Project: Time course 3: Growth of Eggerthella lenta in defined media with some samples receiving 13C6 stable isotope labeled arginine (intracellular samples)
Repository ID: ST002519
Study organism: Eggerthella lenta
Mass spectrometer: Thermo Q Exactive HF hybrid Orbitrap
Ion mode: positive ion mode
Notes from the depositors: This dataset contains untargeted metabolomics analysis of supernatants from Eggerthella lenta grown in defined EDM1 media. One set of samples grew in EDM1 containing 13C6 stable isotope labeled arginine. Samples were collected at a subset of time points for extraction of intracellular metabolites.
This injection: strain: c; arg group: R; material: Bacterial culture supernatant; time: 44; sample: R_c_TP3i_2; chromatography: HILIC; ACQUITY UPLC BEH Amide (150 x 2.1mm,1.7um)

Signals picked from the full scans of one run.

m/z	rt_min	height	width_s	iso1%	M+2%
287.9078	1.20	1.3e5	2	-	-
74.0849	1.20	1.2e5	18	-	-
201.8655	1.20	1.2e5	5	-	-
197.9801	1.20	1.2e5	5	-	-
118.9429	1.20	1.2e5	7	-	-
277.8605	1.20	1.2e5	6	-	-
290.8873	1.20	1.2e5	8	-	-
127.9678	1.20	1.2e5	22	-	-
201.9762	1.20	1.1e5	6	-	-
582.6587	1.20	1.0e5	6	-	-
235.0262	1.20	9.8e4	9	-	-
380.8142	1.20	9.5e4	4	-	-
610.6542	1.20	8.9e4	4	-	-
133.9271	1.20	8.8e4	6	-	-
82.2276	1.20	8.8e4	9	-	-
330.8239	1.20	8.6e4	7	-	-
474.8467	1.20	7.9e4	4	-	-
148.1122	1.20	7.9e4	5	-	-
365.8004	1.20	7.8e4	5	-	-
409.8206	1.20	7.6e4	9	-	-
117.9597	1.20	7.2e4	34	-	-
99.0139	1.21	3.1e5	4	-	-
437.7967	1.21	1.5e5	6	-	-
537.7269	1.21	1.1e5	5	-	-
197.1667	1.21	6.3e4	10	-	-
111.0204	1.22	3.9e5	5	-	-
224.0123	1.22	3.7e5	6	-	-
163.9908	1.22	3.0e5	5	-	-
97.5145	1.22	2.7e5	5	-	-
112.0181	1.22	1.8e5	7	-	-
182.9697	1.22	1.1e5	5	-	-
247.2169	1.22	1.1e5	18	-	-
275.2332	1.22	1.0e5	5	-	-
122.9641	1.22	9.9e4	5	-	-
466.7237	1.22	8.4e4	4	-	-
390.8377	1.22	7.2e4	4	-	-
182.9950	1.23	4.7e5	26	-	-
198.1766	1.23	1.9e5	3	-	-
226.0121	1.23	1.9e5	4	-	-
109.0225	1.23	1.2e5	6	-	-
190.9788	1.23	1.1e5	21	-	-
98.0137	1.23	1.1e5	5	-	-
98.0713	1.23	8.5e4	10	-	-
232.0274	1.23	7.6e4	5	-	-
138.1142	1.23	7.2e4	4	-	-
376.8188	1.23	5.5e4	3	-	-
505.7497	1.24	3.1e5	6	-	-
366.7986	1.24	2.7e5	10	-	-
100.5101	1.24	1.8e5	5	-	-
400.9735	1.24	1.8e5	3	-	-
77.9989	1.24	1.6e5	4	-	-
110.5219	1.24	1.5e5	5	-	-
462.7273	1.24	1.5e5	6	-	-
400.8456	1.24	1.5e5	5	-	-
197.0013	1.24	1.3e5	14	-	-
302.9164	1.24	1.2e5	7	-	-
266.2593	1.24	9.8e4	19	-	-
463.7261	1.24	8.8e4	5	-	-
90.5071	1.24	8.5e4	12	-	-
259.8944	1.24	8.3e4	4	-	-
196.0484	1.24	6.9e4	2	-	-
503.7544	1.24	6.5e4	3	-	-
87.0999	1.24	6.2e4	5	-	-
239.2317	1.24	5.5e4	5	-	-
282.8834	1.24	4.5e4	5	-	-
255.0430	1.24	4.9e5	3	-	-
99.5124	1.24	4.3e5	28	-	-
214.0164	1.24	3.7e5	3	-	-
114.0861	1.24	2.4e5	2	-	-
240.0322	1.24	1.5e5	2	-	-
108.5176	1.24	7.6e4	15	-	-
141.9993	1.24	6.6e4	6	-	-
281.2701	1.24	4.8e4	4	-	-
182.9694	1.25	9.8e4	9	-	-
146.9737	1.27	8.7e4	6	-	-
114.1108	1.27	7.6e4	21	-	-
114.9351	1.27	5.3e4	3	-	-
196.1783	1.28	2.3e5	3	-	-
126.1279	1.28	1.8e5	19	-	-
788.5368	1.28	7.9e4	5	-	-
196.2204	1.28	7.9e4	9	-	-
193.1701	1.29	4.8e5	25	21	-
214.1484	1.29	3.7e5	18	-	-
114.0866	1.29	3.1e5	7	-	-
144.9756	1.29	2.3e5	9	-	-
214.0640	1.29	2.1e5	4	-	-
214.1192	1.29	1.7e5	4	-	-
183.0316	1.29	1.1e5	32	-	-
145.0148	1.29	8.1e4	14	-	-
264.2440	1.29	6.9e4	6	-	-
144.9934	1.29	6.0e4	4	-	-
143.1262	1.29	5.2e4	4	-	-
214.0292	1.30	2.8e5	5	-	-
183.9853	1.30	2.8e5	5	-	-
214.0673	1.30	2.3e5	3	-	-
143.1544	1.30	1.4e5	18	-	-
186.1684	1.30	1.1e5	16	-	-
381.3116	1.30	1.1e5	4	-	-
165.1390	1.30	9.0e4	20	-	-
230.2477	1.30	8.7e4	9	-	-
118.1228	1.30	8.4e4	30	-	-
187.1520	1.30	7.2e4	6	-	-
114.0823	1.30	6.9e4	6	-	-
99.0999	1.30	6.7e4	22	-	-
156.1021	1.30	6.4e4	7	-	-
810.5513	1.30	6.0e4	5	-	-
105.0699	1.30	5.9e4	7	-	-
239.1496	1.30	5.6e4	8	-	-
215.1050	1.31	1.3e5	5	-	-
114.1140	1.31	1.3e5	9	-	-
298.8932	1.31	7.2e4	11	-	-
233.1219	1.31	6.9e4	8	-	-
228.2320	1.31	5.8e4	7	-	-
161.9735	1.31	5.8e4	36	-	-
182.2914	1.31	5.1e4	5	-	-
212.0008	1.32	4.1e5	2	-	-
198.1769	1.32	2.8e5	7	-	-
196.1615	1.32	2.5e5	4	-	-
223.1547	1.32	1.8e5	4	-	-
144.9915	1.32	8.9e4	13	-	-
228.1051	1.32	6.4e4	5	-	-
402.3585	1.32	6.3e4	6	-	-
136.0759	1.32	6.2e4	20	-	-
190.1231	1.32	5.9e4	5	-	-
194.1182	1.32	4.7e4	3	-	-
209.9458	1.32	2.4e5	6	-	-
229.1918	1.32	8.8e4	7	-	-
395.9068	1.32	6.7e4	3	-	-
355.8766	1.33	4.2e5	6	-	-
464.8909	1.33	2.4e5	3	-	-
339.1370	1.33	2.4e5	3	-	-
291.9993	1.33	2.1e5	5	-	-
115.9595	1.33	1.7e5	6	-	-
373.8872	1.33	1.6e5	5	-	-
501.8070	1.33	1.4e5	6	-	-
248.9779	1.33	1.3e5	5	-	-
220.1704	1.33	8.4e4	20	-	-
109.0225	1.33	7.5e4	25	-	-
227.9568	1.33	6.7e4	3	-	-
213.9755	1.33	6.7e4	15	-	-
254.9688	1.33	6.7e4	3	-	-
214.9723	1.34	1.9e5	10	-	-
213.2126	1.34	1.9e5	12	-	-
208.1699	1.34	1.1e5	6	-	-
156.9861	1.34	9.2e4	5	-	-
117.1104	1.34	8.5e4	18	-	-
214.1123	1.35	3.0e5	14	-	-
394.9080	1.35	1.5e5	5	-	-
197.1673	1.35	8.2e4	27	-	-
116.0166	1.35	7.6e4	5	-	-
227.1756	1.36	2.4e5	10	-	-
198.1961	1.36	9.3e4	13	-	-
70.9419	1.36	8.8e4	25	-	-
313.1441	1.36	8.3e4	42	-	-
97.0649	1.36	5.2e4	4	-	-
275.2332	1.37	9.1e4	3	-	-
153.1388	1.37	8.2e4	33	-	-
111.0554	1.37	8.1e4	9	-	-
97.9325	1.37	5.0e4	4	-	-
118.0673	1.38	1.1e5	4	-	-
73.0843	1.38	7.7e4	7	-	-
91.0544	1.38	7.3e4	8	-	-
505.7499	1.38	6.4e4	15	-	-
155.1180	1.38	6.0e4	7	-	-
151.0965	1.38	3.9e4	4	-	-
121.0876	1.39	8.0e4	21	-	-
154.1228	1.39	6.9e4	7	-	-
141.9528	1.39	4.0e5	16	-	-
160.1333	1.39	1.3e5	10	-	-
217.0980	1.39	8.2e4	7	-	-
141.9996	1.39	5.8e4	8	-	-
173.1284	1.39	5.7e4	4	-	-
87.0442	1.39	3.6e4	4	-	-
100.9321	1.40	4.5e5	24	-	-
192.1383	1.40	2.8e5	201	-	-
139.9959	1.40	1.3e5	22	-	-
140.9668	1.40	1.2e5	4	-	-
141.9905	1.40	1.1e5	16	-	-
172.1529	1.40	9.8e4	23	-	-
400.8222	1.40	9.0e4	34	-	-
97.0762	1.40	8.8e4	30	-	-
187.9813	1.40	7.3e4	10	-	-
303.2725	1.40	7.2e4	22	-	-
254.2229	1.40	5.5e4	5	-	-
117.0741	1.40	5.1e4	23	-	-
211.1806	1.41	1.4e5	27	-	-
330.3006	1.41	1.2e5	13	-	-
99.0138	1.41	1.2e5	4	-	-
224.9886	1.41	1.2e5	29	-	-
140.9916	1.41	1.1e5	21	-	-
175.0868	1.41	9.0e4	7	-	-
390.7976	1.41	7.9e4	25	-	-
170.1542	1.41	7.8e4	6	-	-
393.7947	1.41	7.1e4	4	-	-
168.9198	1.41	5.7e4	11	-	-
142.4354	1.41	5.7e4	12	-	-
216.1598	1.42	4.2e5	2	-	-
325.2488	1.42	1.6e5	3	-	-
536.7277	1.42	7.9e4	13	-	-
113.0711	1.42	7.5e4	23	-	-
181.0150	1.42	7.3e4	30	-	-
187.1519	1.42	6.1e4	7	-	-
539.7258	1.42	5.8e4	4	-	-
438.3788	1.42	5.2e4	6	-	-
284.0582	1.43	1.7e5	2	-	-
145.0146	1.43	5.7e4	8	-	-
122.9641	1.43	5.7e4	14	-	-
194.1596	1.43	5.5e4	3	-	-
196.1805	1.44	2.4e5	29	-	-
215.1055	1.44	1.4e5	5	-	-
196.1537	1.44	1.0e5	7	-	-
184.5399	1.44	8.6e4	9	-	-
133.9271	1.44	8.0e4	11	-	-
651.6801	1.44	7.0e4	9	-	-
228.1052	1.44	6.0e4	7	-	-
293.8827	1.44	6.0e4	8	-	-
196.1888	1.44	5.9e4	6	-	-
139.9921	1.44	5.2e4	6	-	-
336.8031	1.44	5.0e4	9	-	-
182.1655	1.45	3.2e5	42	-	-
226.0123	1.45	1.4e5	18	-	-
141.9281	1.45	1.3e5	9	-	-
408.7880	1.45	1.2e5	10	-	-
165.1124	1.45	9.3e4	6	-	-
410.8030	1.45	6.6e4	5	-	-
196.1835	1.45	6.3e4	3	-	-
362.8027	1.45	6.0e4	3	-	-
262.8774	1.45	5.6e4	9	-	-
144.9714	1.45	5.3e4	11	-	-
141.9447	1.45	5.0e4	5	-	-
182.0220	1.45	4.9e4	11	-	-
177.9801	1.46	6.0e4	18	-	-
437.8156	1.46	5.4e4	6	-	-
540.7243	1.46	4.1e4	3	-	-
141.9524	1.46	3.6e5	20	-	-
331.9162	1.46	8.8e4	20	-	-
167.0897	1.46	8.1e4	28	-	-
91.0544	1.46	6.4e4	6	-	-
157.1702	1.46	6.2e4	34	-	-
105.0700	1.46	5.1e4	7	-	-
129.1024	1.46	4.0e4	7	-	-
131.1181	1.47	1.4e5	127	-	-
304.8919	1.47	1.2e5	27	-	-
140.9668	1.47	1.2e5	4	-	-
182.9694	1.47	1.0e5	7	-	-
214.0526	1.47	9.0e4	8	-	-
233.1215	1.47	6.3e4	2	-	-
214.0486	1.47	5.6e4	6	-	-
156.1021	1.47	4.8e4	11	-	-
74.0851	1.48	8.9e4	17	-	-
234.1153	1.48	6.2e4	9	-	-
184.1336	1.49	2.0e5	3	-	-
99.0138	1.49	1.2e5	8	-	-
202.1436	1.49	9.0e4	3	-	-
74.0945	1.51	1.2e5	5	-	-
218.0912	1.51	5.8e4	3	-	-
272.2950	1.52	2.3e5	23	-	-
96.9610	1.52	2.0e5	4	-	-
214.0634	1.52	1.6e5	13	-	-
99.9481	1.52	6.9e4	32	-	-
245.2666	1.52	5.2e4	2	-	-
437.7968	1.52	4.1e4	9	-	-
99.9693	1.53	1.2e5	9	-	-
158.1654	1.53	9.7e4	14	-	-
213.1970	1.53	8.6e4	39	-	-
140.9667	1.53	8.4e4	2	-	-
196.1521	1.53	8.3e4	6	-	-
78.0423	1.53	7.3e4	49	-	-
84.0445	1.53	7.2e4	30	-	-
159.0268	1.53	7.2e4	21	-	-
158.9981	1.53	5.9e4	6	-	-
118.0676	1.53	5.5e4	4	-	-
254.2235	1.53	4.8e4	4	-	-
338.3423	1.53	4.6e4	5	-	-
362.8031	1.53	4.5e4	5	-	-
97.0398	1.54	1.4e5	8	-	-
214.1192	1.54	1.2e5	4	-	-
221.9938	1.54	6.5e4	29	-	-
190.1231	1.54	6.3e4	20	-	-
298.8934	1.54	5.3e4	4	-	-
410.8033	1.54	4.7e4	4	-	-
302.2694	1.55	3.5e5	25	-	-
96.9610	1.55	2.6e5	22	-	-
214.1438	1.55	2.4e5	3	-	-
341.9241	1.55	2.1e5	46	-	-
154.9671	1.55	1.5e5	25	-	-
328.8928	1.55	1.2e5	27	-	-
97.9650	1.55	9.5e4	6	-	-
76.0394	1.55	7.2e4	18	-	-
233.1221	1.55	6.8e4	17	-	-
302.9162	1.55	6.4e4	13	-	-
200.0744	1.55	6.4e4	9	-	-
199.1445	1.55	6.2e4	5	-	-
213.0774	1.55	5.5e4	4	-	-
537.7277	1.55	5.4e4	4	-	-
178.9904	1.55	4.5e4	6	-	-
106.0501	1.55	4.5e4	5	-	-
92.0370	1.56	5.3e5	23	-	-
213.2072	1.56	1.0e5	6	-	-
270.0423	1.56	9.9e4	2	-	-
217.0979	1.56	8.1e4	8	-	-
214.0536	1.56	6.4e4	3	-	-
356.0444	1.56	5.7e4	17	-	-
213.9735	1.56	5.0e4	4	-	-
151.1313	1.56	4.8e4	10	-	-
142.4354	1.56	4.5e4	3	-	-
146.0272	1.56	4.1e4	6	-	-
125.0904	1.56	4.0e4	4	-	-
146.9549	1.56	3.9e4	4	-	-
258.8860	1.58	5.6e4	10	-	-
121.0649	1.59	3.6e4	5	-	-
135.0806	1.60	1.2e5	4	-	-
233.1864	1.61	5.5e5	3	-	-
79.0213	1.61	5.5e5	4	-	-
214.0674	1.61	2.9e5	20	-	-
283.0745	1.61	2.6e5	4	-	-
114.9564	1.61	2.3e5	37	-	-
326.3785	1.61	1.5e5	3	-	-
152.1072	1.61	1.5e5	3	-	-
153.0913	1.61	1.4e5	3	-	-
125.0963	1.61	9.8e4	2	-	-
182.9687	1.61	9.5e4	5	-	-
214.1228	1.61	9.1e4	5	-	-
107.0856	1.61	7.7e4	2	-	-
90.5071	1.61	7.2e4	25	-	-
143.1262	1.61	7.1e4	17	-	-
91.0544	1.61	6.5e4	31	-	-
394.7937	1.61	6.2e4	22	-	-
355.8770	1.61	5.8e4	6	-	-
119.9753	1.61	5.5e4	54	-	-
128.9632	1.61	5.2e4	6	-	-
131.1626	1.61	4.6e4	12	-	-
262.8778	1.61	4.2e4	8	-	-
141.9537	1.61	3.3e5	3	-	-
198.1770	1.61	3.2e5	19	-	-
182.9777	1.61	3.1e5	18	-	-
183.1497	1.61	2.6e5	46	-	-
419.3160	1.61	8.7e4	26	-	-
196.1838	1.61	7.9e4	7	-	-
228.2323	1.61	5.6e4	23	-	-
127.9754	1.61	5.5e4	11	-	-
218.0911	1.61	4.5e4	6	-	-
99.0918	1.61	4.4e4	14	-	-
298.3472	1.62	5.3e5	3	18	-
143.0817	1.62	1.1e5	24	-	-
449.8144	1.62	9.5e4	22	-	-
110.0602	1.62	7.8e4	16	-	-
437.8163	1.62	5.0e4	8	-	-
155.1180	1.62	4.2e4	8	-	-
140.9667	1.63	8.5e4	10	-	-
197.1685	1.63	8.1e4	10	-	-
98.0137	1.63	7.0e4	9	-	-
213.9766	1.63	4.6e4	4	-	-
240.1811	1.64	4.3e5	6	14	-
212.1494	1.64	3.6e5	8	-	-
354.9324	1.64	1.3e5	62	-	-
177.1123	1.64	6.2e4	5	-	-
214.1194	1.65	1.2e5	6	-	-
214.0545	1.65	8.2e4	3	-	-
270.3160	1.66	5.0e5	3	-	-
206.9949	1.66	2.0e5	5	-	-
214.0637	1.66	1.9e5	4	-	-
133.0861	1.66	1.5e5	7	-	-
141.9908	1.66	1.0e5	5	-	-
89.0710	1.66	8.5e4	6	-	-
214.1261	1.66	7.9e4	8	-	-
97.9727	1.66	6.8e4	11	-	-
159.0268	1.66	5.9e4	4	-	-
214.0365	1.67	1.4e5	5	-	-
184.5399	1.67	6.4e4	16	-	-
145.0143	1.67	5.9e4	22	-	-
137.1076	1.67	5.3e4	4	-	-
332.3314	1.68	3.3e5	3	28	-
144.9769	1.68	1.5e5	4	-	-
168.1233	1.69	5.2e5	6	-	-
196.1554	1.69	4.4e5	5	-	-
89.0598	1.69	2.6e5	8	-	-
184.0967	1.69	1.9e5	9	-	-
520.3337	1.69	1.5e5	4	-	-
99.9692	1.69	1.1e5	3	-	-
304.9022	1.69	8.6e4	27	-	-
173.0788	1.69	7.8e4	4	-	-
189.0524	1.69	6.2e4	3	-	-
82.2278	1.69	5.1e4	20	-	-
183.0092	1.69	4.1e4	6	-	-
210.1849	1.69	3.9e4	4	-	-
183.9622	1.69	3.9e4	8	-	-
197.1673	1.70	9.1e4	9	-	-
220.1704	1.70	5.1e4	7	-	-
214.1438	1.71	1.9e5	12	-	-
141.9286	1.71	1.2e5	12	-	-
182.9412	1.71	1.0e5	9	-	-
284.2072	1.71	9.7e4	5	-	-
214.9772	1.71	7.9e4	7	-	-
124.0758	1.71	7.5e4	8	-	-
213.2076	1.71	7.3e4	4	-	-
106.0322	1.71	6.9e4	6	-	-
337.1212	1.71	5.6e4	9	-	-
121.0876	1.71	5.2e4	8	-	-
651.6798	1.71	4.7e4	3	-	-
